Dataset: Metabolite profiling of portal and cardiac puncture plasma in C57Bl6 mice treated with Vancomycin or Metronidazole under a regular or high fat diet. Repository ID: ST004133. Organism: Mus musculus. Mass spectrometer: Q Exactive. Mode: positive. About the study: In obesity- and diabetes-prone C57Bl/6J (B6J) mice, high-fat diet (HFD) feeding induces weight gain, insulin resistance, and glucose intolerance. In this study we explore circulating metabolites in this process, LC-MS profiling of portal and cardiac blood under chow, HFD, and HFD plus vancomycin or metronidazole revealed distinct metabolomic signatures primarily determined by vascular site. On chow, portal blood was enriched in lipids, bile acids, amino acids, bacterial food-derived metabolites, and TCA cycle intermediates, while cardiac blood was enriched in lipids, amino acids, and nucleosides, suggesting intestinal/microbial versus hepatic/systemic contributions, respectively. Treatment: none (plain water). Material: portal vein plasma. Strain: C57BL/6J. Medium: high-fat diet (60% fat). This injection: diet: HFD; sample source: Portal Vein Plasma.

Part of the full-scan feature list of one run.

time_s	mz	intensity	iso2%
380	256.174	1.9e5	-
380	146.153	1.6e5	-
380	195.122	9.9e5	-
380	132.101	3.1e5	-
380	143.081	1.4e5	-
380	141.065	3.3e5	-
380	140.999	3.1e5	-
381	173.164	5.1e5	-
381	438.295	2.8e5	-
381	457.310	1.4e5	-
381	102.127	1.1e6	-
381	476.303	1.0e6	6
381	142.158	1.9e5	-
381	365.103	1.5e5	-
381	80.020	1.5e5	-
381	349.047	1.5e5	-
381	327.065	1.3e6	-
382	158.026	9.3e5	-
382	481.259	1.8e5	-
382	261.129	1.7e5	-
382	548.272	3.0e5	-
382	81.017	7.1e5	-
382	528.295	2.2e5	-
382	111.091	1.6e5	-
383	126.054	1.8e5	-
383	103.053	1.5e5	-
383	560.323	1.1e6	-
383	281.111	3.5e5	-
383	233.127	3.3e5	-
383	226.052	2.5e6	-
383	104.061	5.2e5	-
383	504.304	5.2e5	-
384	604.141	2.1e6	24
384	121.064	7.9e5	-
384	626.122	5.6e5	-
384	524.272	3.0e5	-
384	220.062	1.5e5	-
384	427.074	1.9e5	-
384	138.090	5.2e5	-
384	514.610	1.5e5	-
384	104.061	4.7e5	-
384	561.327	2.9e5	-
384	121.087	2.1e5	-
385	425.078	1.7e6	-
385	565.279	3.5e5	-
385	167.015	2.1e5	-
385	128.081	1.6e5	-
385	496.373	1.5e5	-
385	627.124	1.4e5	-
385	480.306	2.1e6	-
385	246.015	1.0e6	-
385	135.101	2.7e5	-
385	227.055	2.6e5	-
385	217.103	2.8e5	-
385	193.096	2.2e5	-
385	316.209	1.8e5	-
385	308.192	1.8e5	-
386	124.086	5.7e5	-
386	244.225	3.5e5	-
386	468.305	2.1e5	-
386	512.464	2.2e5	-
386	272.231	2.0e5	-
386	447.060	1.7e5	-
386	258.190	1.7e5	-
386	122.096	3.0e5	-
386	500.271	2.5e5	-
386	277.174	2.5e5	-
387	478.290	2.0e6	-
387	264.050	4.6e5	-
387	315.135	5.6e5	-
387	102.127	1.2e6	-
387	441.279	3.4e5	-
387	285.288	1.7e5	-
388	443.294	1.3e6	-
388	762.459	4.0e5	-
388	385.376	3.5e5	-
388	220.135	2.4e5	-
388	116.106	2.2e5	-
388	468.342	2.0e5	-
388	476.271	7.9e5	-
388	77.293	2.4e5	-
389	120.080	1.1e6	-
389	353.142	8.5e5	-
389	617.349	3.5e5	-
389	639.331	4.8e5	-
389	90.275	1.8e5	-
389	661.313	1.5e5	-
389	264.194	2.4e5	-
389	167.153	1.6e5	-
390	409.288	1.5e6	-
390	156.137	2.2e5	-
390	162.075	1.7e5	-
390	449.281	1.5e6	-
390	171.148	7.6e5	-
390	128.106	3.4e5	-
390	125.985	1.5e5	-
390	214.154	4.9e5	-
390	156.101	4.3e5	-
390	140.999	3.3e5	-
390	106.823	2.9e5	-
390	143.153	2.0e5	-
391	146.153	3.6e5	-
391	396.179	1.9e5	-
391	272.206	6.9e5	-
391	100.111	6.7e5	-
391	90.976	4.9e5	-
391	254.196	1.6e5	-
391	173.077	3.7e5	-
392	394.182	5.6e5	-
392	102.127	1.4e6	-
392	101.070	8.7e5	-
392	173.200	1.7e5	-
392	399.305	6.8e5	-
392	427.269	3.8e5	-
392	118.064	2.1e5	-
393	171.185	3.5e5	-
393	123.091	2.0e5	-
393	204.044	2.7e5	-
393	217.103	2.2e5	-
393	473.207	2.2e5	-
393	200.073	4.8e5	-
393	201.068	3.2e5	-
393	158.153	2.0e5	-
394	289.044	4.2e5	-
394	456.402	2.4e5	-
394	291.043	1.7e5	-
394	790.566	2.0e6	-
394	249.105	1.5e6	-
394	520.330	7.8e5	-
394	86.071	4.4e5	-
394	160.132	3.7e5	-
394	376.164	2.1e5	-
394	790.602	8.6e5	13
395	354.182	9.2e5	-
395	115.062	7.4e5	-
395	155.081	2.2e5	-
395	489.222	2.9e5	-
395	454.386	2.4e5	-
395	604.350	6.9e5	-
395	766.603	3.4e5	14
396	766.568	2.3e6	-
396	173.070	7.5e5	-
396	415.300	3.7e5	-
396	340.282	1.6e5	-
396	89.616	2.6e5	-
397	86.948	3.8e5	-
397	89.617	3.1e5	-
397	89.615	2.3e5	-
397	794.597	2.5e6	-
397	74.096	1.8e6	-
397	87.060	8.7e5	-
397	427.386	2.4e5	-
398	86.948	1.8e6	-
398	448.339	1.6e5	-
398	796.576	2.0e6	-
398	792.582	1.3e6	-
398	146.059	1.5e5	-
398	87.173	3.7e5	-
399	796.612	1.0e6	-
399	792.545	4.2e5	-
399	272.256	1.6e5	-
399	146.091	3.0e5	-
399	781.550	2.2e6	-
399	159.091	3.9e5	-
399	87.171	3.8e5	-
399	74.096	2.0e6	-
399	428.371	9.7e5	-
399	797.616	4.9e5	-
399	195.638	4.2e5	-
399	778.531	4.0e5	-
399	793.548	3.0e5	-
399	195.889	1.7e5	-
399	86.726	1.4e5	-
400	87.396	2.1e6	-
400	87.060	2.1e6	-
400	87.173	8.0e5	-
400	798.588	3.8e5	-
400	768.546	5.6e5	-
400	234.068	3.5e5	-
401	87.174	1.3e6	-
401	779.534	1.5e5	-
401	426.355	2.3e6	-
401	87.507	2.1e6	-
401	742.569	5.3e5	-
401	771.599	2.4e5	-
401	301.119	1.9e5	-
401	87.508	2.5e6	-
401	196.646	5.4e5	-
401	87.619	4.9e5	-
401	196.897	2.0e5	-
402	84.282	1.3e6	-
402	787.520	5.0e5	-
402	755.533	2.3e5	-
402	362.295	2.0e5	-
402	209.091	2.1e5	-
402	399.355	1.9e5	-
402	84.393	1.3e6	-
402	770.560	7.7e5	-
402	87.622	4.6e5	-
402	117.065	4.3e5	-
402	87.733	2.1e5	-
402	85.840	1.5e5	-
402	84.506	2.1e6	-
402	84.505	4.0e5	-
402	754.531	3.6e5	-
402	776.600	1.7e5	-
403	772.613	5.8e5	-
403	193.095	1.7e5	-
403	84.059	2.6e5	-
403	160.093	1.7e5	-
403	84.505	6.9e5	-
403	775.595	5.0e5	-
403	178.133	2.3e5	-
404	184.072	1.4e6	-
404	424.339	5.2e5	-
404	84.618	1.1e6	-
404	84.730	2.1e5	-
404	84.058	1.8e5	-
405	189.639	8.1e5	-
405	189.889	3.2e5	-
405	84.619	1.2e6	-
405	380.253	1.6e5	-
405	84.617	6.0e5	-
405	124.999	1.7e5	-
405	744.547	1.8e6	-
405	160.095	1.8e5	-
406	746.562	1.2e6	-
406	270.215	1.7e5	-
406	400.339	2.2e6	4
406	749.580	2.2e5	-
406	744.584	1.8e6	-
407	730.532	2.0e6	-
407	81.616	7.2e5	-
407	718.568	6.1e5	-
407	781.045	3.0e5	-
407	769.551	2.7e5	-
407	774.628	2.6e5	-
407	399.327	2.0e5	-
407	84.731	1.6e5	-
407	134.026	1.5e5	-
407	126.021	1.4e5	-
407	748.576	5.5e5	-
407	774.556	3.3e5	-
407	309.178	3.0e5	-
407	81.393	1.9e5	-
407	166.085	1.6e6	-
407	764.598	7.2e5	-
407	564.355	6.2e5	-
407	398.323	4.5e5	-
407	81.728	3.2e5	-
407	81.727	1.8e5	-
407	704.516	1.6e5	-
407	81.615	5.3e5	-
407	720.547	4.1e5	-
407	791.627	3.5e5	-
407	768.580	2.0e5	-
408	768.543	1.6e5	-
408	216.112	1.5e5	-
408	88.075	3.4e5	-
408	775.560	1.7e5	-
408	130.108	1.5e5	-
409	706.532	1.1e6	12
409	648.375	9.8e5	8
409	128.130	5.2e5	-
409	140.999	2.7e5	-
409	369.283	1.5e5	-
409	720.583	1.4e6	13
409	301.282	5.1e5	-
409	371.324	3.8e5	-
409	114.065	2.5e5	-
409	252.180	1.5e5	-
409	193.096	5.9e5	-
409	213.062	5.2e5	-
409	653.330	1.9e5	-
409	250.178	1.5e5	-
409	101.070	7.1e5	-
409	347.140	4.0e5	-
409	272.206	3.9e5	-
409	393.306	2.8e5	-
409	176.070	2.4e5	-
409	118.064	2.2e5	-
410	173.129	2.1e6	-
410	191.080	6.7e5	-
410	369.121	2.1e5	-
410	175.139	2.5e6	-
410	144.981	9.0e5	59
410	167.083	2.1e5	-
410	149.059	4.2e5	-
410	151.096	3.3e5	-
411	221.091	5.7e5	-
411	131.048	2.7e5	-
411	190.085	1.6e5	-
411	210.049	1.6e6	-
411	127.124	9.8e5	-
411	427.300	2.6e5	-
411	776.572	2.1e5	26
411	157.109	2.1e5	-
411	172.123	1.6e5	-
412	218.099	1.1e6	-
412	370.292	5.3e5	-
412	372.308	4.9e5	-
412	101.070	8.2e5	-
412	88.112	4.8e5	-
413	130.158	4.1e5	-
413	171.148	1.3e6	-
413	195.122	5.5e5	-
413	140.999	2.4e5	-
413	128.081	5.2e5	-
413	116.143	1.7e5	-
413	214.084	1.6e5	-
414	101.070	9.2e5	-
414	83.060	3.4e5	-
414	139.122	2.6e5	-
414	239.147	2.5e5	-
414	87.055	1.7e5	-
414	130.097	5.2e5	-
414	173.077	4.9e5	-
414	124.086	3.4e5	-
415	145.169	2.3e5	-
415	128.081	9.7e5	21
415	286.221	3.4e5	-
416	158.153	4.0e5	-
416	100.111	1.8e5	-
416	116.106	1.5e5	-
416	72.080	5.9e5	-
416	155.009	5.5e5	-
416	229.201	2.0e5	-
416	198.973	1.4e5	-
417	347.296	3.3e5	-
417	165.054	2.1e6	-
417	130.108	3.0e5	-
417	126.054	2.2e5	-
417	305.154	1.6e5	-
418	136.075	1.4e6	-
418	226.043	9.6e5	-
418	343.293	6.7e5	-
418	274.095	2.5e5	-
418	135.101	2.3e5	-
418	362.017	2.2e5	-
418	149.022	1.6e5	-
418	396.184	1.5e5	-
418	154.122	4.4e5	-
418	123.043	2.8e5	-
418	100.075	2.3e5	-
418	147.043	1.6e5	-
418	150.127	1.8e6	-
418	608.381	4.5e5	-
419	194.127	4.7e5	-
419	114.066	2.1e5	-
419	234.156	1.4e6	-
419	209.104	3.4e5	-
419	613.335	1.8e5	-
419	355.217	3.6e5	-
419	140.999	3.4e5	-
419	187.021	2.1e5	-
419	698.358	1.9e5	-
420	231.115	9.9e5	-
420	692.400	7.2e5	-
420	261.129	1.9e5	-
420	235.159	1.7e5	-
420	211.140	1.4e5	-
420	697.355	4.2e5	-
420	158.963	2.4e5	-
420	344.277	1.6e5	-
420	276.094	1.5e5	-
420	185.164	6.2e5	-
420	90.976	6.1e5	-
420	346.704	2.0e5	-
420	300.199	1.6e5	-
420	203.222	1.5e5	-
421	171.184	4.5e5	-
421	167.153	3.2e5	-
421	109.075	1.5e5	-
421	139.122	2.4e5	-
422	217.103	4.2e5	-
422	87.055	2.0e5	-
422	146.164	1.9e5	-
422	100.111	1.8e5	-
423	86.096	1.4e6	-
423	173.077	5.2e5	-
423	143.153	3.8e5	-
423	173.200	2.7e5	-
423	116.081	5.8e5	-
423	160.107	6.2e5	-
423	90.091	3.9e5	-
424	130.086	1.2e6	-
424	192.158	4.7e5	-
424	237.085	2.6e5	-
424	780.544	1.9e5	-
425	130.086	1.0e6	5
425	312.038	3.1e5	-
425	397.127	1.5e5	-
425	482.216	1.4e5	-
426	329.140	3.3e5	-
426	244.051	2.1e5	-
426	118.097	3.6e5	-
426	173.127	1.5e5	-
427	116.143	1.7e5	-
427	150.057	1.5e6	-
427	797.645	1.4e5	-
